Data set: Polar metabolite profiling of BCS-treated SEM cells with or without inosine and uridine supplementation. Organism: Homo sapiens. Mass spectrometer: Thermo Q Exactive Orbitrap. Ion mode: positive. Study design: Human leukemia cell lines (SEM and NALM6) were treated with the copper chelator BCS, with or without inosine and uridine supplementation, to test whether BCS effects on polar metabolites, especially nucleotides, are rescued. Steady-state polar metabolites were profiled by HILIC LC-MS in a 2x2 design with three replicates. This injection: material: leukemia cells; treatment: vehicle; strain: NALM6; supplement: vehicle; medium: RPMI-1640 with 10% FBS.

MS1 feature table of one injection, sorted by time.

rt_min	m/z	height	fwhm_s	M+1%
11.21	245.077	7.4e5	14	10
11.21	203.150	5.8e5	28	-
11.21	433.039	3.1e5	17	-
11.21	455.021	8.5e4	12	-
11.21	333.021	7.4e4	18	-
11.21	164.920	5.6e4	7	-
11.23	249.071	4.3e5	14	-
11.23	375.223	1.4e5	14	-
11.25	409.077	2.4e5	26	-
11.25	277.055	2.4e5	20	-
11.25	340.027	1.5e5	26	-
11.25	142.939	1.4e5	17	-
11.25	277.031	8.9e4	15	-
11.25	299.013	6.9e4	11	-
11.25	752.513	5.6e4	16	-
11.27	312.092	4.1e5	20	-
11.27	259.021	3.1e5	15	-
11.27	618.323	2.4e5	24	-
11.27	188.116	1.5e5	16	-
11.27	411.113	1.4e5	25	-
11.27	415.028	7.9e4	24	-
11.27	212.106	6.0e4	13	-
11.29	183.029	2.0e5	18	-
11.29	274.055	1.1e5	16	-
11.29	184.082	8.0e4	28	-
11.29	442.099	7.5e4	13	-
11.29	368.082	6.3e4	28	-
11.29	154.086	5.7e4	114	-
11.31	618.072	4.6e5	58	-
11.31	621.819	7.5e4	12	-
11.31	196.060	6.4e4	11	-
11.31	187.024	5.4e4	6	-
11.33	317.049	6.1e5	33	-
11.33	618.198	4.1e5	47	-
11.33	352.087	9.1e4	31	-
11.33	335.060	8.2e4	39	-
11.35	486.109	1.1e5	18	-
11.35	154.044	6.0e4	45	-
11.37	257.076	9.7e5	6	-
11.37	278.086	8.0e5	5	-
11.37	247.092	7.1e5	5	-
11.37	321.092	7.0e5	5	-
11.37	275.087	6.8e5	8	-
11.37	258.110	6.7e5	5	-
11.37	185.092	6.5e5	5	-
11.37	232.081	5.7e5	5	-
11.37	239.066	5.5e5	5	-
11.37	296.097	4.8e5	8	-
11.37	319.077	4.6e5	9	-
11.37	213.087	4.1e5	6	-
11.37	303.082	4.0e5	8	-
11.37	430.090	3.4e5	5	-
11.37	293.097	2.7e5	5	-
11.37	364.098	2.5e5	13	-
11.37	365.082	2.4e5	16	-
11.37	617.696	2.2e5	46	-
11.37	250.092	2.2e5	5	-
11.37	164.103	2.0e5	4	-
11.37	191.066	1.2e5	20	-
11.37	184.067	8.2e4	37	-
11.37	283.175	7.9e4	141	-
11.37	137.071	7.2e4	160	-
11.37	142.086	6.7e4	53	-
11.37	294.115	5.7e4	42	-
11.39	289.980	2.7e5	15	-
11.39	706.654	1.4e5	18	-
11.39	621.939	1.0e5	21	-
11.39	564.997	8.9e4	17	-
11.39	147.029	8.5e4	19	-
11.39	133.079	6.1e4	29	-
11.41	444.031	3.4e5	28	-
11.41	230.990	1.6e5	20	-
11.41	990.915	1.4e5	13	-
11.41	390.035	9.7e4	20	-
11.41	318.053	9.6e4	29	-
11.41	193.034	9.5e4	15	-
11.41	291.975	9.0e4	18	-
11.41	333.002	9.0e4	19	-
11.41	720.954	6.8e4	11	-
11.41	569.954	6.8e4	21	-
11.41	287.039	6.6e4	15	-
11.41	407.081	5.4e4	14	-
11.43	297.056	7.4e5	18	17
11.43	256.030	5.9e5	18	14
11.43	331.007	2.3e5	18	-
11.43	698.970	1.9e5	13	35
11.43	97.029	1.4e5	20	-
11.43	528.927	1.2e5	21	-
11.43	97.027	1.1e5	19	-
11.43	370.097	9.2e4	19	-
11.43	332.004	8.2e4	17	-
11.43	212.106	5.7e4	12	-
11.43	274.040	5.5e4	9	-
11.45	307.077	7.0e5	15	12
11.45	523.972	5.5e5	19	23
11.45	310.008	2.7e5	14	-
11.45	356.082	2.1e5	68	-
11.45	292.982	1.6e5	17	-
11.45	290.977	1.4e5	15	-
11.45	524.956	1.1e5	19	-
